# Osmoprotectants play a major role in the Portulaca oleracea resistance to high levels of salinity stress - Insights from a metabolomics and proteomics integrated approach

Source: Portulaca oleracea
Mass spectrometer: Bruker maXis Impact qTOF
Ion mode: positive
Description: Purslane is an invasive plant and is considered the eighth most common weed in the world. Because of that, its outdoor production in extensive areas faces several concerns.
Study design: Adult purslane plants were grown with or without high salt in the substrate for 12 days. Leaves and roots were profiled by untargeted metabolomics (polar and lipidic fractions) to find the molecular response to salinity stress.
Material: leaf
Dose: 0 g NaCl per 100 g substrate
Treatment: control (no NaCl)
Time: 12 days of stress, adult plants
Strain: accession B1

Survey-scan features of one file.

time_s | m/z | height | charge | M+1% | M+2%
906 | 316.1 | 3.3e3 | - | - | -
908 | 124.1 | 4.1e3 | - | - | -
910 | 273.2 | 3.0e3 | - | - | -
914 | 228.2 | 4.9e3 | - | - | -
916 | 228.2 | 8.0e3 | 1 | 18 | -
917 | 722.5 | 4.7e3 | 1 | 48 | -
917 | 727.5 | 3.3e3 | - | - | -
918 | 158.2 | 3.5e3 | - | - | -
918 | 678.5 | 7.8e3 | 1 | 41 | -
918 | 683.4 | 4.4e3 | 1 | 45 | -
919 | 383.3 | 6.2e3 | - | - | -
919 | 282.3 | 3.5e3 | - | - | -
920 | 295.2 | 6.9e3 | 1 | 19 | -
920 | 349.3 | 3.0e3 | - | - | -
920 | 634.5 | 1.1e4 | 1 | 46 | -
920 | 327.2 | 4.5e3 | - | - | -
920 | 219.1 | 3.1e3 | - | - | -
921 | 639.4 | 5.4e3 | 1 | 46 | -
921 | 262.2 | 5.4e3 | - | - | -
921 | 590.4 | 1.3e4 | 1 | 42 | 10
921 | 257.2 | 2.9e3 | - | - | -
921 | 315.2 | 2.0e4 | 1 | 19 | 11
921 | 595.4 | 6.1e3 | 1 | 36 | -
921 | 611.4 | 3.2e3 | - | - | -
922 | 327.3 | 4.9e3 | - | - | -
922 | 371.3 | 4.3e3 | - | - | -
922 | 339.3 | 1.2e4 | 1 | 21 | -
922 | 551.4 | 7.6e3 | 1 | 35 | -
923 | 546.4 | 1.5e4 | 1 | 45 | 19
923 | 502.4 | 8.9e3 | 1 | 41 | -
924 | 507.3 | 1.0e4 | 1 | 34 | -
924 | 463.3 | 1.1e4 | 1 | 28 | -
924 | 458.3 | 7.3e3 | 1 | 27 | -
924 | 375.3 | 1.4e4 | 1 | 25 | -
924 | 419.3 | 1.4e4 | 1 | 33 | 8
924 | 227.1 | 5.4e3 | - | - | -
924 | 397.3 | 4.0e3 | - | - | -
925 | 331.2 | 3.2e3 | - | - | -
926 | 425.2 | 1.1e4 | - | - | -
926 | 441.2 | 3.2e3 | - | - | -
927 | 426.2 | 3.4e3 | - | - | -
928 | 550.6 | 3.8e3 | - | - | -
928 | 254.2 | 8.4e3 | 1 | 21 | -
929 | 270.3 | 4.9e3 | - | - | -
930 | 522.6 | 4.8e3 | - | - | -
934 | 124.1 | 9.3e3 | - | - | -
937 | 329.2 | 1.8e4 | 1 | 22 | -
937 | 149.0 | 7.8e3 | - | - | -
937 | 219.1 | 5.8e3 | - | - | -
938 | 547.4 | 4.6e3 | - | - | -
939 | 570.5 | 3.3e3 | - | - | -
939 | 118.1 | 5.9e3 | - | - | -
940 | 309.2 | 3.2e3 | - | - | -
941 | 280.3 | 3.5e3 | - | - | -
942 | 547.4 | 4.4e3 | - | - | -
942 | 635.5 | 3.5e3 | - | - | -
942 | 251.0 | 4.3e3 | - | - | -
943 | 570.5 | 4.9e3 | - | - | -
943 | 650.4 | 3.7e3 | - | - | -
943 | 606.4 | 4.6e3 | 1 | 43 | -
944 | 638.4 | 3.0e3 | - | - | -
944 | 102.1 | 9.7e3 | - | - | -
945 | 600.5 | 3.4e3 | 1 | 40 | -
945 | 547.4 | 4.4e3 | - | - | -
945 | 567.3 | 4.4e3 | - | - | -
945 | 562.3 | 3.7e3 | - | - | -
946 | 556.4 | 5.0e3 | 1 | 32 | -
946 | 523.3 | 4.4e3 | 1 | 54 | -
946 | 517.4 | 4.3e3 | 1 | 33 | -
947 | 512.4 | 7.2e3 | 1 | 31 | -
947 | 570.5 | 6.7e3 | - | - | -
947 | 102.1 | 9.7e3 | - | - | -
947 | 479.2 | 3.2e3 | - | - | -
948 | 385.3 | 2.2e4 | - | - | -
948 | 527.4 | 3.1e3 | - | - | -
948 | 473.3 | 6.9e3 | - | - | -
948 | 298.2 | 3.5e3 | - | - | -
948 | 87.0 | 3.4e3 | - | - | -
948 | 468.4 | 6.6e3 | - | - | -
948 | 424.4 | 5.4e3 | 1 | 36 | -
949 | 429.3 | 1.5e4 | 1 | 25 | -
949 | 399.3 | 8.4e3 | - | - | -
949 | 407.3 | 4.9e3 | - | - | -
949 | 341.3 | 4.9e4 | 1 | 20 | 4
949 | 297.2 | 1.8e4 | - | - | -
949 | 319.3 | 1.8e4 | 1 | 21 | -
949 | 363.3 | 1.7e4 | 1 | 20 | -
949 | 357.2 | 6.6e3 | - | - | -
949 | 275.3 | 4.8e3 | - | - | -
949 | 151.1 | 3.3e3 | - | - | -
949 | 380.3 | 3.2e3 | - | - | -
949 | 385.3 | 2.9e4 | 1 | 24 | -
950 | 102.1 | 1.0e4 | - | - | -
951 | 443.3 | 1.0e4 | - | - | -
951 | 421.3 | 3.4e3 | - | - | -
952 | 355.3 | 1.1e4 | - | - | -
953 | 658.5 | 4.1e3 | 1 | 48 | -
953 | 614.5 | 5.6e3 | - | - | -
953 | 570.5 | 8.1e3 | - | - | -
955 | 102.1 | 9.7e3 | - | - | -
955 | 619.4 | 3.6e3 | - | - | -
956 | 575.4 | 4.2e3 | 1 | 45 | -
956 | 526.4 | 1.0e4 | 1 | 37 | -
957 | 482.4 | 9.8e3 | - | - | -
957 | 96.0 | 3.0e3 | - | - | -
957 | 487.4 | 9.9e3 | 1 | 29 | -
958 | 531.4 | 5.8e3 | 1 | 39 | -
958 | 399.3 | 1.5e4 | - | - | -
958 | 443.3 | 1.4e4 | 1 | 32 | -
958 | 102.1 | 1.1e4 | - | - | -
958 | 438.4 | 6.8e3 | - | - | -
959 | 377.3 | 8.9e3 | 1 | 27 | -
959 | 333.3 | 6.4e3 | - | - | -
959 | 355.3 | 1.7e4 | 1 | 25 | -
959 | 421.4 | 4.7e3 | 1 | 39 | -
959 | 400.3 | 4.3e3 | - | - | -
959 | 385.3 | 3.7e3 | - | - | -
960 | 507.9 | 3.5e3 | - | - | -
960 | 619.4 | 3.3e3 | - | - | -
961 | 598.5 | 3.4e3 | - | - | -
961 | 579.9 | 3.3e3 | - | - | -
963 | 559.4 | 3.1e3 | - | - | -
964 | 102.1 | 1.1e4 | - | - | -
964 | 575.4 | 3.5e3 | - | - | -
965 | 195.1 | 3.9e3 | - | - | -
969 | 102.1 | 1.1e4 | - | - | -
972 | 256.3 | 8.3e3 | 1 | 25 | -
974 | 102.1 | 1.2e4 | - | - | -
974 | 273.1 | 7.1e3 | - | - | -
975 | 217.1 | 3.3e3 | - | - | -
976 | 413.3 | 2.9e3 | - | - | -
976 | 425.3 | 6.6e3 | 1 | 24 | -
978 | 696.0 | 3.1e3 | - | - | -
979 | 283.3 | 6.3e3 | - | - | -
979 | 369.3 | 4.7e3 | - | - | -
980 | 311.3 | 3.4e3 | - | - | -
980 | 283.3 | 9.5e3 | - | - | -
982 | 282.3 | 4.8e4 | 1 | 20 | -
982 | 265.3 | 5.6e3 | - | - | -
985 | 270.3 | 3.8e3 | - | - | -
986 | 397.3 | 9.3e3 | - | - | -
987 | 375.3 | 3.0e3 | - | - | -
989 | 371.2 | 3.0e3 | - | - | -
990 | 393.3 | 1.5e4 | - | - | -
990 | 413.3 | 5.5e3 | 1 | 33 | -
991 | 149.0 | 4.0e3 | - | - | -
992 | 393.3 | 3.1e4 | - | - | -
995 | 393.3 | 3.3e4 | - | - | -
996 | 413.3 | 3.5e3 | - | - | -
997 | 393.3 | 4.3e4 | 1 | 22 | 5
997 | 409.3 | 6.3e3 | 1 | 38 | -
997 | 457.3 | 4.8e3 | - | - | -
997 | 259.2 | 3.3e3 | - | - | -
997 | 371.3 | 6.8e3 | - | - | -
1003 | 305.1 | 1.0e4 | 1 | 27 | -
1003 | 323.1 | 9.3e3 | 1 | 22 | -
1003 | 435.3 | 3.7e3 | 1 | 36 | -
1003 | 479.2 | 6.1e3 | 1 | 35 | -
1003 | 495.2 | 4.7e3 | - | - | -
1006 | 393.3 | 6.9e3 | - | - | -
1006 | 413.3 | 3.1e3 | - | - | -
1007 | 101.1 | 1.2e4 | - | - | -
1008 | 102.1 | 1.2e4 | - | - | -
1008 | 667.0 | 3.4e3 | - | - | -
1010 | 609.4 | 3.6e3 | - | - | -
1012 | 371.2 | 7.3e3 | - | - | -
1012 | 309.1 | 4.3e3 | - | - | -
1012 | 393.3 | 5.2e3 | - | - | -
1013 | 145.0 | 5.5e3 | - | - | -
1013 | 130.2 | 4.3e3 | - | - | -
1014 | 178.1 | 1.4e4 | 1 | 16 | -
1014 | 439.2 | 3.1e3 | - | - | -
1014 | 122.0 | 2.6e4 | - | - | -
1014 | 124.0 | 1.1e4 | - | - | -
1014 | 217.1 | 3.2e3 | - | - | -
1014 | 227.0 | 1.3e4 | - | - | -
1014 | 325.3 | 5.8e3 | - | - | -
1015 | 159.0 | 6.6e3 | - | - | -
1015 | 611.4 | 5.0e3 | 1 | 31 | -
1015 | 669.4 | 4.0e3 | - | - | -
1015 | 457.4 | 4.2e3 | - | - | -
1015 | 611.9 | 3.2e3 | - | - | -
1015 | 130.2 | 4.0e3 | - | - | -
1015 | 669.9 | 3.0e3 | - | - | -
1016 | 91.0 | 9.6e3 | - | - | -
1016 | 256.3 | 4.1e3 | - | - | -
1016 | 378.9 | 3.3e3 | - | - | -
1017 | 102.1 | 2.6e4 | 1 | 10 | -
1017 | 242.9 | 1.4e4 | - | - | -
1017 | 369.3 | 6.6e3 | 1 | 25 | -
1018 | 608.9 | 3.9e3 | - | - | -
1018 | 394.9 | 4.6e3 | - | - | -
1018 | 413.3 | 5.3e3 | - | - | -
1018 | 261.1 | 3.4e3 | - | - | -
1018 | 462.9 | 3.4e3 | - | - | -
1018 | 174.9 | 3.3e3 | - | - | -
1019 | 326.9 | 3.6e3 | - | - | -
1019 | 385.3 | 3.6e3 | - | - | -
1019 | 258.9 | 1.6e4 | - | - | -
1019 | 478.8 | 3.4e3 | - | - | -
1020 | 194.1 | 7.3e3 | - | - | -
1020 | 494.8 | 3.0e3 | - | - | -
1020 | 190.9 | 5.5e3 | - | - | -
1020 | 410.8 | 5.1e3 | - | - | -
1020 | 276.9 | 3.1e3 | - | - | -
1021 | 122.9 | 1.7e4 | - | - | -
1021 | 274.9 | 1.3e4 | - | - | -
1021 | 426.8 | 3.2e3 | - | - | -
1021 | 206.9 | 3.1e3 | - | - | -
1021 | 264.8 | 3.1e3 | - | - | -
1021 | 289.0 | 3.1e3 | - | - | -
1021 | 290.8 | 3.0e3 | - | - | -
1022 | 664.5 | 3.4e3 | 1 | 44 | -
1022 | 368.4 | 3.4e3 | - | - | -
1022 | 606.4 | 3.0e3 | - | - | -
1022 | 403.1 | 4.5e3 | - | - | -
1023 | 124.0 | 1.0e4 | - | - | -
1023 | 262.0 | 4.1e3 | - | - | -
1023 | 325.3 | 8.8e3 | 1 | 28 | 29
1023 | 132.0 | 6.9e3 | - | - | -
1023 | 387.1 | 4.8e3 | - | - | -
1023 | 118.1 | 3.2e4 | - | - | -
1023 | 247.2 | 1.8e4 | 1 | 19 | -
1023 | 156.0 | 1.7e4 | - | - | -
1023 | 284.3 | 9.8e3 | 1 | 25 | -
1024 | 465.2 | 4.6e3 | - | - | -
1024 | 467.8 | 3.8e3 | - | - | -
1024 | 124.1 | 3.6e3 | - | - | -
1024 | 97.0 | 1.5e5 | - | - | -
1024 | 162.0 | 7.3e4 | 1 | 4 | -
1024 | 115.0 | 1.4e4 | - | - | -
1024 | 141.0 | 1.4e4 | - | - | -
1024 | 180.0 | 1.1e4 | 1 | 13 | -
1024 | 471.8 | 8.0e3 | - | - | -
1024 | 320.9 | 7.2e3 | - | - | -
1024 | 453.8 | 5.1e3 | - | - | -
1024 | 489.8 | 4.6e3 | - | - | -
1024 | 322.9 | 3.6e3 | - | - | -
1024 | 202.0 | 3.5e3 | - | - | -
1024 | 513.8 | 3.1e3 | - | - | -
1024 | 88.0 | 2.1e5 | - | - | -
1024 | 144.0 | 1.1e5 | - | - | -
1024 | 185.0 | 5.2e4 | - | - | -
1024 | 224.1 | 4.0e4 | 1 | 15 | -
1024 | 146.0 | 3.4e4 | - | - | -
1024 | 187.0 | 1.8e4 | 1 | 16 | 20
1024 | 309.9 | 1.1e4 | 1 | 17 | -
1024 | 140.0 | 1.1e4 | - | - | -
1024 | 115.0 | 9.0e3 | - | - | -
1024 | 291.9 | 8.3e3 | - | - | -
1024 | 293.9 | 7.7e3 | - | - | -
1024 | 311.9 | 7.5e3 | - | - | -
1024 | 250.9 | 5.8e3 | - | - | -
1024 | 268.9 | 5.6e3 | - | - | -
1024 | 120.0 | 5.0e3 | - | - | -
1024 | 182.0 | 4.7e3 | - | - | -
1024 | 332.9 | 4.6e3 | - | - | -
1024 | 302.9 | 4.6e3 | - | - | -
1024 | 270.9 | 4.3e3 | - | - | -
1024 | 142.0 | 4.2e3 | - | - | -
1024 | 128.0 | 4.0e3 | - | - | -
1024 | 252.9 | 3.5e3 | - | - | -
1024 | 172.0 | 3.4e3 | - | - | -
1024 | 334.9 | 3.3e3 | - | - | -
1024 | 313.9 | 3.2e3 | - | - | -
1025 | 98.0 | 8.9e4 | 1 | 3 | 19
1025 | 109.5 | 5.6e4 | 1 | 14 | 9
1025 | 164.0 | 2.3e4 | 1 | 8 | 14
1025 | 80.0 | 1.4e4 | - | - | -
1025 | 141.0 | 1.2e4 | - | - | -
1025 | 109.0 | 1.0e4 | - | - | -
1025 | 93.0 | 9.5e3 | - | - | -
1025 | 119.0 | 8.5e3 | - | - | -
1025 | 148.0 | 7.7e3 | - | - | -
1025 | 89.5 | 6.5e3 | - | - | -
1025 | 120.0 | 5.7e3 | - | - | -
1025 | 117.5 | 5.1e3 | - | - | -
1025 | 151.0 | 3.6e3 | - | - | -
1025 | 306.9 | 3.6e3 | - | - | -
1025 | 286.9 | 3.3e3 | - | - | -
1025 | 120.0 | 3.1e3 | - | - | -
1025 | 159.0 | 3.1e3 | - | - | -
1025 | 92.9 | 3.1e3 | - | - | -
1025 | 99.5 | 2.8e5 | - | - | -
1025 | 97.0 | 2.6e5 | - | - | -
1025 | 108.5 | 1.9e5 | - | - | -
1025 | 89.0 | 1.1e5 | 1 | 11 | -
1025 | 100.5 | 9.4e4 | - | - | -
1025 | 116.0 | 4.2e4 | 1 | 13 | -
1025 | 111.0 | 4.0e4 | - | - | -
1025 | 79.0 | 3.7e4 | - | - | -
1025 | 106.0 | 3.7e4 | - | - | -
1025 | 117.0 | 2.1e4 | - | - | -
1025 | 139.0 | 1.9e4 | - | - | -
1025 | 134.0 | 1.8e4 | - | - | -
1025 | 112.0 | 1.8e4 | - | - | -
1025 | 118.0 | 1.6e4 | - | - | -
1025 | 107.0 | 1.6e4 | - | - | -
1025 | 101.5 | 1.5e4 | - | - | -
1025 | 90.5 | 1.4e4 | - | - | -
1025 | 99.0 | 1.3e4 | - | - | -
1025 | 96.5 | 1.2e4 | - | - | -
1025 | 88.5 | 1.1e4 | - | - | -
1025 | 97.5 | 1.0e4 | - | - | -
1025 | 87.5 | 1.0e4 | - | - | -
1025 | 149.0 | 8.0e3 | - | - | -
1025 | 91.5 | 7.8e3 | - | - | -
1025 | 127.0 | 7.5e3 | - | - | -
1025 | 84.0 | 7.5e3 | - | - | -
1025 | 136.0 | 7.1e3 | - | - | -
1025 | 110.0 | 6.4e3 | - | - | -
1025 | 125.0 | 4.5e3 | - | - | -
1025 | 104.0 | 4.2e3 | - | - | -
1025 | 161.0 | 4.1e3 | - | - | -
1025 | 76.0 | 3.9e3 | - | - | -
1025 | 106.5 | 3.8e3 | - | - | -
1025 | 133.0 | 3.8e3 | - | - | -
1025 | 143.0 | 3.7e3 | - | - | -
1025 | 102.5 | 3.3e3 | - | - | -
1025 | 81.0 | 3.1e3 | - | - | -
1025 | 86.5 | 1.3e4 | - | - | -
1025 | 105.0 | 9.6e3 | - | - | -
1025 | 96.0 | 9.2e3 | - | - | -
1025 | 183.0 | 8.2e3 | 1 | 20 | -
1025 | 171.0 | 6.6e3 | - | - | -
1025 | 126.0 | 4.6e3 | - | - | -
1025 | 85.0 | 4.2e3 | - | - | -
1025 | 85.0 | 3.7e3 | - | - | -
1025 | 108.0 | 3.5e3 | - | - | -
1025 | 94.0 | 3.4e3 | - | - | -
1025 | 157.0 | 3.1e3 | - | - | -
1026 | 101.0 | 7.5e3 | - | - | -
1026 | 95.0 | 4.8e3 | - | - | -
1026 | 85.0 | 3.5e3 | - | - | -
1026 | 114.0 | 1.2e4 | - | - | -
1026 | 201.0 | 1.0e4 | - | - | -
1026 | 132.0 | 7.8e3 | - | - | -
1026 | 173.0 | 6.1e3 | - | - | -
1026 | 145.0 | 4.4e3 | - | - | -
1026 | 154.0 | 4.1e3 | - | - | -
1026 | 177.0 | 3.7e3 | - | - | -
1026 | 218.0 | 3.5e3 | - | - | -
1026 | 155.0 | 1.0e4 | - | - | -
1027 | 141.0 | 1.3e4 | - | - | -
1028 | 83.0 | 3.5e3 | - | - | -
1028 | 178.0 | 3.2e3 | - | - | -
1029 | 78.0 | 1.5e4 | - | - | -
1029 | 95.5 | 6.2e3 | - | - | -
1029 | 220.0 | 3.7e3 | - | - | -
1029 | 98.5 | 4.9e4 | - | - | -
1029 | 107.5 | 4.2e3 | - | - | -
1030 | 159.0 | 1.1e4 | - | - | -
1030 | 86.0 | 7.8e3 | - | - | -
1030 | 149.9 | 3.9e3 | - | - | -
1031 | 160.0 | 2.3e4 | - | - | -
1031 | 183.0 | 5.8e3 | - | - | -
1031 | 305.9 | 4.5e3 | - | - | -
1031 | 105.0 | 3.7e3 | - | - | -
1031 | 236.0 | 5.8e3 | - | - | -
1031 | 159.0 | 1.2e4 | - | - | -
1031 | 87.5 | 8.9e3 | - | - | -
1032 | 142.0 | 3.7e4 | - | - | -
1032 | 276.9 | 3.6e3 | - | - | -
1032 | 96.0 | 6.5e4 | - | - | -
1032 | 132.0 | 1.5e4 | - | - | -
1032 | 107.0 | 7.8e3 | - | - | -
1032 | 96.5 | 5.3e3 | - | - | -
1032 | 264.9 | 4.2e3 | - | - | -
1032 | 287.9 | 3.3e3 | - | - | -
1033 | 87.0 | 1.3e5 | - | - | -
1033 | 114.0 | 2.3e4 | - | - | -
1033 | 201.0 | 9.7e3 | - | - | -
1033 | 159.0 | 1.3e4 | - | - | -
1033 | 236.0 | 6.7e3 | - | - | -
1033 | 116.0 | 3.0e3 | - | - | -
1034 | 295.9 | 3.0e3 | - | - | -
1034 | 177.0 | 1.0e4 | - | - | -
1034 | 135.9 | 3.2e3 | - | - | -
1035 | 218.0 | 1.2e4 | - | - | -
1036 | 173.0 | 5.7e3 | - | - | -
1036 | 131.9 | 1.1e4 | - | - | -
1036 | 149.9 | 6.3e3 | - | - | -
1037 | 133.9 | 4.4e3 | - | - | -
1038 | 98.0 | 4.3e3 | - | - | -
1038 | 135.9 | 4.0e3 | - | - | -
1038 | 159.0 | 9.8e3 | - | - | -
1039 | 220.0 | 6.3e3 | - | - | -
1039 | 131.0 | 4.0e3 | - | - | -
1039 | 204.0 | 3.9e3 | - | - | -
1039 | 218.0 | 1.0e4 | - | - | -
1040 | 259.9 | 3.8e3 | - | - | -
1040 | 90.9 | 4.2e3 | - | - | -
1040 | 172.0 | 3.5e3 | - | - | -
1041 | 129.0 | 3.6e3 | - | - | -
1041 | 98.0 | 3.9e3 | - | - | -
1041 | 236.0 | 8.4e3 | - | - | -
1042 | 204.0 | 3.7e3 | - | - | -
1042 | 107.0 | 6.2e3 | - | - | -
1043 | 218.0 | 1.1e4 | - | - | -
1043 | 186.0 | 1.7e4 | - | - | -
